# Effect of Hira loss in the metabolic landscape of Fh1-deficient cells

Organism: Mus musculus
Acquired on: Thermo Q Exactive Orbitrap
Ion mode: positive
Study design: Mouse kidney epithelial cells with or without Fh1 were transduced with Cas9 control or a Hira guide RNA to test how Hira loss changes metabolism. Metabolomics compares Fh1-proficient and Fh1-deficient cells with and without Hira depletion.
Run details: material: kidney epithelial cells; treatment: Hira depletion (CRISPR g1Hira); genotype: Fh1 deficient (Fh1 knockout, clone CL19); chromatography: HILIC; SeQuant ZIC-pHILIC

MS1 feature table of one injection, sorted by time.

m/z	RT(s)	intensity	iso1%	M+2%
388.253	1098	2.8e5	-	-
122.081	1099	2.2e5	-	-
273.139	1103	4.0e5	-	-
482.231	1104	4.8e5	-	-
253.133	1106	4.1e5	-	-
432.279	1106	2.2e5	-	-
212.116	1106	2.1e5	-	-
183.078	1110	2.7e5	-	-
275.258	1110	2.2e5	-	-
178.122	1111	2.7e5	-	-
168.113	1111	2.4e5	-	-
83.060	1112	2.0e6	-	-
88.076	1112	2.0e6	-	-
74.097	1112	1.4e6	-	-
113.071	1112	8.0e5	-	-
125.107	1112	2.6e5	-	-
99.055	1112	2.1e5	-	-
136.112	1113	2.2e6	-	-
102.128	1113	1.6e6	-	-
114.091	1113	1.3e6	-	-
143.081	1113	1.2e6	-	-
118.086	1113	9.9e5	-	-
135.101	1113	5.3e5	-	-
98.983	1113	5.2e5	-	-
126.103	1113	2.4e5	-	-
212.106	1114	1.5e6	-	-
244.118	1116	2.2e5	-	-
180.086	1117	1.9e5	-	-
212.081	1118	7.2e5	-	-
406.189	1118	5.6e5	-	-
212.131	1118	2.0e5	-	-
188.128	1118	2.0e5	-	-
88.076	1119	1.7e6	-	-
332.185	1120	2.7e5	-	-
212.078	1121	3.4e5	-	-
288.144	1121	2.7e5	-	-
142.050	1121	2.1e5	-	-
340.122	1123	2.1e5	-	-
414.259	1124	2.7e5	-	-
212.073	1125	3.0e5	-	-
462.145	1125	2.9e5	-	-
74.097	1127	1.4e6	-	-
406.690	1127	2.5e5	-	-
92.071	1129	3.7e5	-	-
98.983	1130	6.9e5	-	-
550.708	1130	2.9e5	65	-
399.144	1130	2.8e5	-	-
246.133	1130	2.0e5	-	-
88.076	1131	1.9e6	-	-
173.092	1131	2.0e5	-	-
83.060	1132	2.1e6	-	-
243.137	1132	2.9e5	-	-
109.076	1133	3.2e5	-	-
432.280	1134	2.0e5	-	-
285.183	1136	2.1e5	-	-
200.173	1137	6.0e5	-	-
213.123	1138	3.0e5	-	-
339.620	1139	6.8e5	-	-
123.040	1139	4.4e5	-	-
137.115	1139	3.0e5	-	-
617.947	1139	2.1e5	-	-
376.059	1140	2.2e5	-	-
124.087	1142	1.5e6	-	-
212.112	1142	4.5e5	-	-
232.118	1142	2.0e5	-	-
88.076	1143	1.6e6	-	-
332.279	1143	2.0e5	-	-
340.122	1144	2.3e5	-	-
83.060	1146	1.6e6	-	-
348.028	1146	3.3e5	-	-
222.170	1146	1.9e5	-	-
164.067	1147	3.5e5	-	-
658.247	1147	3.0e5	-	-
90.055	1147	2.4e5	-	-
394.189	1147	2.2e5	-	-
210.170	1149	2.1e5	-	-
445.665	1150	2.6e5	-	-
657.254	1152	6.4e5	-	-
656.251	1156	2.1e6	-	-
427.154	1156	2.2e5	-	-
212.084	1157	1.9e6	-	-
88.076	1157	1.5e6	-	-
428.275	1157	4.0e5	-	-
372.065	1158	6.9e5	-	-
374.062	1158	6.6e5	18	-
299.163	1158	2.3e5	-	-
357.252	1158	2.2e5	-	-
83.060	1160	1.9e6	-	-
212.081	1160	7.4e5	-	-
234.133	1163	1.9e5	-	-
257.152	1164	8.2e5	-	-
315.158	1165	1.3e6	-	-
231.133	1166	3.5e5	-	-
187.127	1166	2.6e5	-	-
235.080	1168	2.1e6	-	-
270.148	1168	1.5e6	13	-
323.174	1168	8.0e5	-	-
139.050	1168	3.0e5	-	-
202.180	1168	2.5e5	-	-
151.087	1168	2.1e5	-	-
